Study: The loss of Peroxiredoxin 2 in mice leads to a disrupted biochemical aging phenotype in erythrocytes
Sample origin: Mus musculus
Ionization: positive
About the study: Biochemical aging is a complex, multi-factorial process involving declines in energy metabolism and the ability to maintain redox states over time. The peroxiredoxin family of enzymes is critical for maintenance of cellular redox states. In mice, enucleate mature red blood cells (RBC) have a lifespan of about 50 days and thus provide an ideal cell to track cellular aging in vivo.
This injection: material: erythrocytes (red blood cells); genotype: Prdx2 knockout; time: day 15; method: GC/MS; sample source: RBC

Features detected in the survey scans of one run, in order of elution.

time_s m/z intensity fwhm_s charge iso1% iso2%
962 203.8 7.2e4 3 - - -
962 188.7 5.8e4 1 - - -
962 81.1 8.1e4 1 - - -
962 95.5 9.6e4 2 - - -
962 415.2 7.7e4 3 - - -
963 205.7 1.6e5 1 - - -
963 295.0 7.6e4 1 - - -
963 69.2 5.9e4 2 - - -
963 249.0 1.2e5 4 - - -
963 149.2 1.0e5 2 - - -
963 145.3 6.9e4 3 - - -
963 77.1 6.8e4 5 - - -
963 131.1 8.4e4 2 - - -
963 135.2 6.8e4 1 - - -
963 165.2 6.0e4 2 - - -
964 134.1 5.7e4 3 - - -
964 116.7 6.7e4 3 - - -
964 325.2 1.2e5 4 - - -
965 59.1 8.5e4 2 - - -
965 95.0 7.2e4 1 - - -
965 96.0 2.4e5 8 - - -
965 125.4 7.2e4 2 - - -
965 203.2 6.3e4 1 - - -
965 268.6 5.9e4 1 - - -
965 266.2 7.3e4 2 - - -
965 179.0 6.2e4 1 - - -
966 342.1 2.3e5 6 - - -
966 177.0 1.2e5 5 - - -
966 326.9 1.2e5 5 - - -
966 430.1 8.7e4 2 - - -
966 222.1 7.5e4 2 - - -
966 327.9 6.8e4 2 - - -
966 103.0 7.8e4 2 - - -
967 252.9 6.6e4 1 - - -
967 72.2 2.0e5 3 - - -
967 357.2 8.1e4 2 - - -
967 210.1 6.9e4 1 - - -
967 59.1 6.9e4 3 - - -
967 220.4 6.7e4 1 - - -
968 204.3 6.2e4 5 - - -
968 401.1 8.2e4 1 - - -
968 118.9 7.4e4 2 - - -
968 131.1 6.2e4 6 - - -
968 146.1 7.6e4 3 - - -
968 78.2 6.3e4 1 - - -
968 356.1 6.1e4 2 - - -
968 190.5 1.0e5 3 - - -
968 324.6 8.8e4 3 - - -
969 431.2 5.9e4 3 1 39 -
969 430.0 7.2e4 2 - - -
970 280.4 1.8e5 1 - - -
970 119.3 7.7e4 1 - - -
970 265.1 1.3e5 6 - - -
970 78.2 5.9e4 1 - - -
970 354.8 9.8e4 2 - - -
970 279.6 7.2e4 4 - - -
970 146.1 1.1e5 2 - - -
970 97.0 5.7e4 2 - - -
971 135.1 1.0e5 1 - - -
971 251.0 8.0e4 3 - - -
971 415.1 9.3e4 6 - - -
971 253.2 6.3e4 2 - - -
972 266.6 8.1e4 3 - - -
972 221.2 1.9e5 17 - - -
972 85.9 6.1e4 1 - - -
972 268.1 8.3e4 4 - - -
972 95.3 6.9e4 2 - - -
972 211.2 6.9e4 1 - - -
972 250.1 5.9e4 6 - - -
972 206.1 2.0e5 1 - - -
973 204.6 1.2e5 2 - - -
973 503.1 6.2e4 1 - - -
973 197.2 6.1e4 2 - - -
973 132.8 1.6e5 2 - - -
973 119.0 7.7e4 3 - - -
973 87.0 6.8e4 1 - - -
974 96.7 9.2e4 1 - - -
974 115.1 5.8e4 1 - - -
974 253.1 5.7e4 3 - - -
974 430.2 1.2e5 1 1 44 -
974 178.9 6.1e4 3 - - -
975 295.0 8.2e4 2 - - -
975 204.4 8.3e4 2 - - -
975 325.9 7.4e4 2 - - -
975 194.3 6.1e4 4 - - -
975 117.1 6.0e4 5 - - -
975 280.6 2.5e5 1 - - -
975 149.2 1.4e5 2 - - -
975 72.1 1.2e5 4 - - -
975 190.4 9.5e4 2 - - -
975 356.1 7.1e4 2 - - -
976 282.8 1.3e5 2 - - -
976 204.0 8.3e4 1 - - -
976 210.1 8.0e4 4 - - -
976 131.0 7.9e4 1 - - -
976 134.1 7.3e4 2 - - -
976 355.1 1.5e5 6 - - -
976 328.1 7.4e4 2 - - -
977 149.1 7.3e4 1 - - -
977 339.7 6.5e4 2 - - -
